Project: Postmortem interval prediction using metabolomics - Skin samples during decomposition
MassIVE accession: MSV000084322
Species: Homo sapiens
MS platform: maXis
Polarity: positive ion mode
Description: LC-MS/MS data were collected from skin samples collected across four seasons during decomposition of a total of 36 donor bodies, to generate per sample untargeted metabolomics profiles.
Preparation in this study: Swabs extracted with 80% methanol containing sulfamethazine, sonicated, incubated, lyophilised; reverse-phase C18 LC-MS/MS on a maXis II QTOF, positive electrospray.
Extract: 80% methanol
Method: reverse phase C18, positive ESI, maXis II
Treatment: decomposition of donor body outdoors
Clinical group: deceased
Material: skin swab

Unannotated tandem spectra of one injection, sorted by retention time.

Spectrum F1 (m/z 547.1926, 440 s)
95.090 (3), 163.076 (3), 165.086 (4), 169.034 (3), 177.087 (3), 177.998 (3), 185.057 (3), 191.096 (3), 210.109 (5), 225.115 (3), 233.077 (17), 267.133 (5), 279.161 (3), 291.219 (4), 307.124 (3), 311.260 (3), 323.091 (3), 325.189 (3), 329.219 (3), 335.208 (3), 336.933 (5), 337.045 (9), 337.103 (100), 337.196 (3), 338.102 (14), 338.219 (3), 338.347 (3), 339.107 (6), 395.282 (2), 406.259 (3), 433.948 (5), 467.368 (3), 543.040 (3), 545.308 (6), 545.363 (11), 545.405 (18)

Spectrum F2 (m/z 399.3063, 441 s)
191.074 (85), 243.218 (80), 271.038 (55), 283.190 (49), 303.017 (49), 319.192 (40), 325.101 (65), 331.277 (31), 337.099 (100), 338.084 (24), 341.274 (43), 361.297 (42), 380.312 (49), 397.226 (51), 397.258 (30), 397.297 (57)

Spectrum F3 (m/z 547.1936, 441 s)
125.096 (4), 151.077 (2), 165.137 (4), 177.084 (3), 197.117 (2), 207.145 (3), 219.082 (3), 232.988 (3), 233.078 (26), 234.089 (4), 261.118 (5), 275.169 (4), 282.156 (2), 329.156 (3), 333.155 (2), 335.151 (3), 337.106 (100), 338.100 (12), 339.107 (4), 341.121 (4), 345.151 (2), 371.280 (3), 379.182 (3), 390.215 (4), 405.260 (2), 461.248 (2), 528.400 (2), 544.291 (2), 544.382 (2), 544.419 (2), 545.216 (3), 545.363 (8), 545.406 (21)

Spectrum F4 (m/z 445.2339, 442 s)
100.049 (7), 149.081 (8), 173.133 (9), 185.094 (5), 187.127 (8), 205.083 (9), 207.105 (9), 207.190 (7), 210.139 (8), 211.155 (5), 223.159 (5), 231.133 (5), 233.079 (24), 234.078 (6), 234.146 (5), 235.137 (9), 247.158 (6), 259.027 (6), 260.855 (6), 261.106 (6), 262.111 (5), 300.255 (9), 308.236 (6), 315.058 (8), 316.097 (6), 328.170 (6), 339.311 (7), 361.296 (5), 377.221 (5), 385.311 (6), 389.183 (13), 425.368 (7), 443.221 (10), 443.325 (100), 443.391 (6), 445.233 (57)

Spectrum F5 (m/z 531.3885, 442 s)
85.099 (7), 95.088 (4), 117.093 (5), 125.001 (4), 162.132 (4), 163.080 (4), 168.967 (4), 177.095 (5), 177.122 (7), 209.114 (4), 216.891 (4), 217.085 (4), 222.148 (4), 234.071 (4), 254.144 (6), 255.122 (5), 265.128 (4), 273.242 (4), 291.147 (3), 315.735 (5), 318.179 (7), 319.188 (4), 323.093 (4), 325.168 (5), 337.109 (4), 363.111 (5), 375.195 (6), 397.272 (7), 427.242 (4), 427.317 (4), 457.330 (6), 499.179 (4), 514.321 (5), 529.347 (27), 529.375 (21), 531.382 (100)

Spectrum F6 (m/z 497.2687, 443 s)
84.084 (7), 89.062 (9), 117.095 (8), 124.992 (6), 163.120 (6), 196.103 (5), 200.097 (6), 227.108 (6), 231.175 (6), 247.163 (5), 261.105 (30), 262.125 (5), 267.154 (8), 277.198 (5), 277.231 (6), 287.230 (8), 295.229 (7), 337.113 (4), 341.141 (5), 352.887 (5), 357.255 (6), 365.127 (6), 367.138 (6), 381.257 (6), 386.145 (10), 401.290 (6), 420.224 (5), 433.188 (6), 441.154 (11), 441.222 (17), 459.240 (5), 481.239 (6), 481.345 (10), 495.334 (7), 495.385 (5), 497.272 (100)

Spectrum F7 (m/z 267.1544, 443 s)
139.089 (4), 243.990 (2), 249.144 (9), 267.157 (100)

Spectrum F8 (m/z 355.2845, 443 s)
101.042 (40), 114.085 (33), 117.083 (61), 167.136 (31), 177.126 (48), 185.019 (40), 199.149 (60), 207.178 (52), 209.145 (27), 222.012 (37), 245.188 (18), 303.261 (47), 319.098 (19), 329.292 (22), 331.278 (64), 331.303 (100), 332.295 (56), 333.283 (69), 336.244 (26), 339.292 (26), 349.312 (18), 352.138 (14), 353.206 (51), 353.276 (71)

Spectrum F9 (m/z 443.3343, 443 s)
97.108 (5), 121.098 (4), 123.122 (5), 125.130 (7), 163.138 (6), 165.163 (6), 173.135 (4), 179.066 (5), 191.170 (5), 193.161 (9), 201.135 (5), 203.116 (5), 213.135 (4), 223.118 (5), 233.072 (12), 234.081 (4), 236.964 (4), 256.129 (4), 271.170 (5), 315.094 (4), 316.104 (5), 333.113 (10), 339.305 (4), 343.306 (5), 361.280 (5), 380.336 (4), 390.165 (4), 402.214 (5), 413.066 (5), 423.323 (5), 423.359 (8), 426.333 (8), 426.370 (9), 427.347 (6), 441.322 (36), 443.336 (100)

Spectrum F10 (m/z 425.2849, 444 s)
86.970 (3), 133.091 (5), 138.138 (4), 152.115 (5), 162.978 (5), 167.056 (3), 173.098 (5), 175.112 (6), 180.987 (20), 181.960 (3), 198.988 (3), 199.008 (3), 207.174 (3), 221.983 (5), 237.041 (4), 293.117 (16), 300.254 (5), 311.119 (8), 348.295 (3), 349.158 (3), 367.190 (3), 371.204 (3), 377.321 (5), 378.062 (4), 388.323 (4), 391.311 (3), 407.295 (3), 408.380 (5), 409.242 (3), 409.326 (3), 423.119 (4), 423.263 (6), 423.296 (4), 423.342 (3), 423.361 (3), 425.286 (100)

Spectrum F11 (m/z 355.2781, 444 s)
95.011 (9), 118.089 (5), 130.069 (9), 147.086 (12), 149.082 (4), 194.968 (3), 214.983 (6), 227.127 (7), 233.076 (11), 313.240 (6), 313.273 (5), 327.753 (4), 329.287 (6), 331.247 (7), 331.305 (11), 332.198 (4), 332.299 (4), 332.320 (8), 333.317 (9), 339.333 (7), 343.178 (7), 349.297 (4), 350.330 (6), 353.057 (6), 353.256 (7), 355.277 (100)

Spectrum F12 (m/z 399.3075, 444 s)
161.121 (5), 193.096 (7), 233.074 (6), 245.179 (4), 307.161 (3), 337.081 (3), 366.325 (4), 380.348 (6), 383.292 (7), 397.272 (7), 399.307 (100)

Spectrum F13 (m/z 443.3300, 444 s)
85.107 (26), 99.042 (22), 109.098 (17), 158.094 (13), 159.112 (20), 161.073 (13), 165.124 (19), 175.115 (18), 176.102 (18), 177.154 (15), 179.063 (15), 191.141 (12), 191.162 (20), 193.100 (24), 200.112 (15), 203.127 (15), 203.187 (25), 217.198 (23), 229.163 (30), 233.075 (81), 234.086 (12), 237.043 (26), 261.112 (33), 263.209 (13), 313.240 (24), 315.077 (26), 357.267 (23), 373.187 (15), 407.363 (18), 423.205 (19), 425.229 (22), 425.383 (30), 426.353 (17), 441.282 (19), 441.323 (100), 441.409 (43)

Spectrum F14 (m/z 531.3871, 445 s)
95.091 (6), 165.138 (7), 175.095 (8), 185.170 (6), 218.922 (5), 223.071 (4), 229.215 (8), 243.136 (5), 244.168 (6), 266.156 (4), 283.264 (5), 310.161 (4), 313.228 (5), 320.221 (5), 346.216 (4), 347.207 (4), 349.145 (6), 349.196 (4), 373.179 (4), 391.252 (4), 398.279 (4), 406.355 (5), 411.141 (6), 418.260 (5), 431.286 (8), 434.160 (4), 475.242 (5), 477.200 (4), 515.378 (6), 528.381 (6), 529.242 (4), 529.288 (4), 529.332 (11), 529.381 (17), 531.382 (100)

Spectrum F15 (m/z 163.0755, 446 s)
105.032 (33), 163.076 (100)

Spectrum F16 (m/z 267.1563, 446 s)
93.062 (7), 97.106 (5), 98.983 (5), 135.117 (5), 139.106 (4), 233.227 (5), 244.937 (6), 249.153 (8), 249.222 (5), 251.163 (6), 264.914 (3), 265.140 (5), 267.155 (100)

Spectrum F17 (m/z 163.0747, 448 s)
105.035 (87), 163.077 (100)

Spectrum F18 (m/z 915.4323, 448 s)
259.023 (5), 315.095 (15), 369.096 (2), 397.110 (2), 443.175 (2), 446.190 (2), 453.161 (2), 471.148 (2), 471.186 (2), 499.239 (4), 527.230 (6), 545.243 (4), 601.133 (3), 601.187 (5), 601.312 (100), 602.308 (22), 603.309 (6)

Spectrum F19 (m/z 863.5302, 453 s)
89.053 (2), 97.097 (2), 177.085 (2), 238.163 (2), 247.052 (2), 252.128 (2), 313.261 (2), 333.110 (2), 357.210 (3), 357.256 (3), 379.183 (2), 401.264 (2), 401.303 (2), 402.291 (3), 407.158 (3), 415.195 (3), 419.227 (2), 421.214 (2), 445.243 (2), 445.308 (4), 460.166 (2), 489.314 (3), 503.241 (4), 509.324 (2), 514.312 (2), 519.324 (3), 547.184 (2), 547.300 (3), 549.303 (3), 551.303 (2), 661.316 (2), 759.487 (2), 861.496 (2), 861.601 (3), 861.946 (2), 863.525 (100)

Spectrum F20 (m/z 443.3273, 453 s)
109.061 (8), 109.109 (10), 111.116 (9), 139.035 (7), 163.147 (8), 167.108 (7), 173.111 (8), 191.174 (7), 199.149 (7), 221.203 (7), 233.077 (33), 235.164 (11), 236.184 (7), 241.203 (7), 265.029 (8), 269.222 (11), 270.199 (9), 275.281 (7), 281.231 (9), 286.206 (7), 299.243 (8), 304.234 (7), 309.167 (7), 322.813 (8), 389.130 (7), 405.349 (10), 408.355 (7), 423.357 (16), 424.370 (13), 425.357 (11), 433.177 (10), 441.316 (19), 441.347 (21), 441.393 (13), 441.820 (7), 443.332 (100)

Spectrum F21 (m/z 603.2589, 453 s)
99.081 (13), 115.065 (6), 117.091 (30), 175.137 (12), 191.127 (6), 233.157 (12), 244.148 (9), 244.170 (8), 257.180 (6), 259.091 (6), 261.097 (18), 273.193 (7), 291.223 (15), 313.196 (6), 315.102 (14), 331.204 (8), 331.222 (8), 337.110 (9), 349.276 (6), 365.136 (100), 366.138 (17), 367.095 (9), 367.148 (9), 389.105 (6), 389.245 (13), 445.283 (10), 447.288 (13), 448.290 (8), 499.245 (7), 505.340 (11), 545.345 (7), 563.369 (12), 601.198 (11), 601.317 (71), 601.412 (8)

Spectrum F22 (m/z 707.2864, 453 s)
106.029 (4), 175.134 (2), 259.095 (2), 275.191 (4), 281.135 (3), 287.135 (2), 306.156 (3), 314.222 (3), 323.088 (7), 324.084 (3), 334.404 (3), 337.049 (4), 337.102 (10), 345.163 (3), 357.268 (5), 360.213 (3), 365.134 (100), 366.092 (3), 366.140 (23), 367.083 (3), 367.101 (3), 367.140 (6), 369.178 (3), 387.214 (2), 401.280 (8), 402.287 (5), 437.233 (4), 445.311 (2), 459.261 (4), 465.271 (3), 481.240 (5), 483.394 (3), 687.492 (3), 688.420 (3), 688.491 (6), 705.424 (3)

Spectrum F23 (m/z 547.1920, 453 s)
138.135 (4), 149.015 (6), 175.141 (4), 208.197 (4), 233.041 (5), 233.078 (24), 262.104 (5), 273.222 (4), 297.168 (5), 303.108 (6), 306.129 (7), 325.217 (3), 336.971 (4), 337.065 (20), 337.103 (100), 337.212 (3), 337.680 (2), 337.737 (4), 338.016 (5), 338.092 (10), 338.781 (4), 339.091 (3), 339.207 (3), 347.701 (3), 359.229 (4), 387.216 (3), 477.210 (4), 501.368 (4), 509.327 (6), 521.238 (3), 527.391 (3), 529.344 (2), 545.080 (3), 545.309 (5), 545.351 (10), 545.412 (8)

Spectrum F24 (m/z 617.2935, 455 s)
173.076 (28), 177.028 (34), 179.066 (49), 215.043 (29), 239.061 (27), 259.039 (27), 269.112 (27), 269.145 (43), 274.986 (24), 313.217 (35), 315.095 (35), 321.059 (26), 331.094 (72), 333.104 (61), 336.975 (26), 337.092 (58), 356.125 (27), 357.232 (33), 357.272 (70), 389.069 (37), 389.140 (31), 407.269 (28), 415.248 (32), 427.294 (36), 485.335 (25), 546.243 (27), 547.350 (27), 552.240 (26), 559.389 (32), 571.394 (27), 598.461 (35), 599.265 (40), 599.350 (29), 599.432 (50), 614.462 (100), 615.455 (87)

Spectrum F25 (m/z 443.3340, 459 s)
85.071 (6), 123.118 (8), 135.116 (9), 159.023 (4), 161.131 (6), 163.083 (5), 174.976 (5), 179.069 (6), 189.159 (5), 197.001 (4), 225.158 (4), 233.031 (4), 233.083 (14), 234.084 (10), 235.070 (5), 259.023 (8), 275.273 (7), 281.223 (5), 287.044 (5), 295.111 (7), 299.212 (4), 300.231 (4), 315.068 (6), 315.103 (9), 323.268 (6), 330.248 (4), 333.107 (4), 423.357 (5), 424.424 (4), 426.361 (5), 426.377 (6), 428.334 (5), 441.213 (8), 441.333 (20), 441.382 (4), 443.334 (100)

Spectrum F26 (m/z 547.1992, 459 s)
150.128 (6), 153.179 (6), 175.129 (9), 210.152 (4), 223.065 (8), 233.081 (20), 233.195 (8), 234.075 (6), 248.161 (8), 255.204 (5), 284.164 (8), 287.128 (5), 299.191 (3), 325.112 (4), 327.195 (6), 333.195 (5), 335.178 (9), 337.054 (14), 337.106 (100), 337.201 (4), 337.846 (4), 338.082 (10), 338.115 (26), 339.069 (4), 339.093 (9), 366.111 (5), 381.179 (13), 383.279 (3), 431.282 (7), 434.439 (4), 489.201 (5), 511.279 (6), 544.416 (4), 545.329 (10), 545.385 (5), 545.422 (9)

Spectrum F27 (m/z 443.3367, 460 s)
95.071 (6), 95.090 (5), 109.090 (6), 120.081 (5), 123.125 (5), 123.879 (6), 161.083 (10), 177.108 (6), 178.173 (5), 179.062 (5), 181.160 (6), 187.160 (7), 189.164 (4), 191.101 (7), 199.147 (6), 233.076 (30), 235.092 (4), 247.082 (5), 259.039 (5), 259.132 (8), 294.094 (6), 315.083 (6), 316.095 (6), 334.098 (5), 365.142 (4), 381.310 (8), 411.346 (7), 419.241 (6), 423.339 (5), 427.275 (5), 427.345 (12), 441.224 (13), 441.292 (5), 441.326 (6), 441.387 (11), 443.332 (100)

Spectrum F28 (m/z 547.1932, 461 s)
143.008 (5), 173.090 (4), 175.067 (5), 177.044 (6), 192.109 (4), 207.117 (6), 221.119 (4), 233.072 (12), 234.077 (6), 253.178 (6), 265.133 (5), 267.063 (5), 287.033 (4), 309.146 (4), 309.228 (4), 309.274 (15), 310.241 (4), 310.283 (8), 311.065 (3), 311.190 (5), 337.002 (12), 337.104 (100), 338.064 (5), 338.107 (10), 339.076 (6), 341.111 (4), 346.199 (4), 381.198 (7), 390.255 (3), 415.203 (4), 488.383 (4), 507.349 (5), 532.333 (5), 544.416 (5), 545.345 (8), 545.415 (6)

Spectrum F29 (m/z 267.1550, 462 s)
95.086 (3), 109.102 (4), 173.086 (2), 177.120 (3), 177.151 (3), 177.165 (4), 191.176 (5), 208.108 (3), 209.972 (2), 240.146 (3), 247.241 (7), 248.247 (11), 251.237 (3), 265.143 (4), 265.219 (4), 265.255 (26), 265.315 (2), 267.156 (100)

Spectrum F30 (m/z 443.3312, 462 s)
93.069 (8), 161.134 (6), 169.108 (8), 177.158 (6), 179.063 (7), 179.081 (11), 183.210 (6), 190.172 (8), 213.162 (6), 219.131 (6), 221.175 (7), 231.193 (5), 233.045 (6), 233.079 (34), 234.072 (10), 235.082 (9), 258.969 (6), 261.122 (6), 277.048 (7), 287.236 (6), 287.277 (8), 315.103 (9), 316.098 (6), 327.215 (7), 332.989 (6), 339.229 (5), 344.183 (9), 359.334 (5), 409.350 (8), 410.294 (5), 425.335 (7), 428.348 (11), 441.276 (6), 441.321 (10), 441.346 (6), 443.328 (100)

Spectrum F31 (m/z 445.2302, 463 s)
90.901 (4), 97.031 (4), 109.098 (5), 119.087 (5), 137.104 (6), 151.112 (4), 163.069 (5), 180.066 (7), 181.039 (7), 191.107 (15), 199.134 (7), 205.147 (8), 221.231 (5), 233.073 (5), 233.154 (6), 233.213 (4), 243.161 (6), 257.079 (8), 259.028 (12), 261.107 (8), 275.207 (5), 315.089 (9), 327.248 (5), 355.277 (4), 371.148 (4), 383.330 (6), 389.151 (10), 389.196 (4), 399.343 (5), 409.347 (6), 424.326 (5), 427.379 (11), 429.277 (6), 443.212 (4), 443.329 (100), 445.229 (80)

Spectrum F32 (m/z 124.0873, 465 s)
123.091 (18), 124.063 (18), 124.089 (100), 124.198 (3)

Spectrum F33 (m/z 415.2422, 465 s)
95.085 (15), 119.080 (12), 128.090 (6), 159.109 (17), 161.135 (7), 185.121 (3), 189.159 (9), 203.169 (15), 215.135 (8), 233.062 (17), 237.139 (5), 254.153 (10), 284.222 (11), 298.225 (11), 301.208 (9), 381.266 (5), 413.295 (22), 413.333 (10), 415.242 (100)

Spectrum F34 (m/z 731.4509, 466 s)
169.095 (7), 219.098 (6), 227.133 (6), 248.178 (6), 266.144 (10), 271.063 (5), 275.202 (6), 313.233 (8), 337.059 (9), 337.098 (8), 338.059 (5), 338.103 (14), 357.140 (4), 357.251 (7), 365.136 (10), 371.153 (4), 372.297 (5), 388.102 (4), 390.255 (5), 391.197 (4), 393.303 (4), 413.262 (5), 415.244 (9), 416.249 (6), 438.232 (4), 449.256 (8), 489.335 (6), 491.302 (4), 493.268 (5), 523.274 (4), 527.209 (5), 559.304 (5), 697.497 (4), 729.441 (7), 729.538 (5), 731.446 (100)

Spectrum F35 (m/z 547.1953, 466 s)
125.099 (9), 163.106 (8), 175.145 (11), 223.039 (6), 233.019 (6), 233.079 (21), 234.083 (9), 234.109 (9), 251.054 (8), 261.124 (10), 267.026 (6), 267.082 (10), 270.044 (8), 289.087 (8), 299.771 (11), 303.120 (7), 307.207 (7), 310.205 (8), 313.202 (6), 334.248 (10), 336.969 (7), 336.998 (9), 337.021 (7), 337.071 (23), 337.105 (100), 337.181 (5), 338.035 (8), 338.108 (33), 339.114 (12), 382.186 (7), 382.292 (9), 421.127 (6), 455.255 (8), 545.244 (9), 545.287 (6), 545.344 (21)

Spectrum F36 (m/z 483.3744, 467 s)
133.081 (6), 164.987 (6), 167.054 (6), 183.095 (5), 189.107 (7), 201.128 (5), 213.147 (6), 220.820 (7), 222.138 (8), 239.225 (6), 267.160 (6), 269.141 (9), 272.274 (7), 273.195 (2), 275.135 (10), 277.184 (5), 375.232 (2), 389.216 (6), 413.134 (5), 427.311 (4), 437.389 (3), 438.335 (8), 439.060 (6), 441.296 (6), 445.364 (6), 459.356 (5), 465.302 (2), 465.373 (8), 466.386 (9), 467.354 (11), 481.271 (4), 481.364 (73), 483.372 (100)

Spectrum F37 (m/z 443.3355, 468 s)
131.077 (10), 133.104 (8), 147.119 (10), 151.153 (10), 153.080 (9), 161.129 (10), 164.869 (9), 187.109 (9), 201.135 (9), 215.176 (9), 217.203 (12), 222.195 (8), 228.160 (8), 233.000 (9), 233.076 (21), 241.206 (12), 250.228 (11), 259.024 (9), 259.162 (9), 269.194 (12), 275.291 (10), 293.249 (8), 333.095 (8), 365.221 (9), 389.177 (21), 389.245 (8), 390.167 (11), 405.335 (9), 410.298 (9), 410.350 (14), 423.348 (15), 425.342 (14), 425.375 (13), 427.394 (10), 441.361 (11), 443.332 (100)

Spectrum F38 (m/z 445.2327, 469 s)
95.081 (12), 109.102 (6), 119.082 (6), 127.110 (7), 137.134 (6), 147.083 (8), 160.201 (6), 179.043 (11), 207.166 (6), 211.046 (6), 231.140 (8), 233.049 (11), 233.081 (9), 234.074 (6), 234.202 (6), 250.115 (7), 251.202 (9), 259.033 (5), 259.248 (7), 260.045 (6), 271.073 (6), 277.036 (7), 277.251 (7), 283.216 (7), 322.231 (6), 329.169 (6), 343.133 (6), 343.161 (6), 389.175 (12), 409.351 (10), 425.301 (7), 426.141 (10), 427.340 (8), 443.341 (100), 443.401 (6), 445.226 (73)

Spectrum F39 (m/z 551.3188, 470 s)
133.101 (5), 177.105 (5), 188.782 (3), 206.985 (4), 224.125 (5), 234.078 (5), 249.077 (4), 262.112 (6), 263.224 (3), 278.176 (5), 321.171 (3), 338.053 (5), 338.106 (16), 339.065 (4), 339.109 (6), 339.131 (9), 365.089 (6), 371.209 (4), 375.157 (4), 381.322 (7), 383.268 (5), 421.178 (8), 439.204 (4), 447.198 (3), 449.231 (4), 451.249 (7), 477.226 (5), 477.250 (4), 495.321 (3), 544.354 (4), 548.280 (3), 548.344 (4), 549.298 (8), 549.327 (13), 549.354 (10), 551.313 (100)

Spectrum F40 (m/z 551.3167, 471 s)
99.074 (7), 101.061 (12), 115.971 (10), 150.912 (12), 195.121 (10), 231.140 (12), 233.075 (9), 233.115 (8), 234.069 (8), 241.180 (18), 265.154 (7), 283.185 (11), 297.260 (10), 323.237 (9), 337.103 (7), 338.082 (7), 338.111 (18), 339.115 (8), 383.183 (10), 403.160 (9), 415.301 (8), 477.259 (11), 483.398 (10), 493.329 (9), 495.232 (9), 507.344 (6), 509.304 (12), 515.355 (8), 515.426 (7), 532.447 (9), 535.413 (7), 549.186 (7), 549.313 (14), 549.371 (38), 549.418 (17), 551.314 (100)
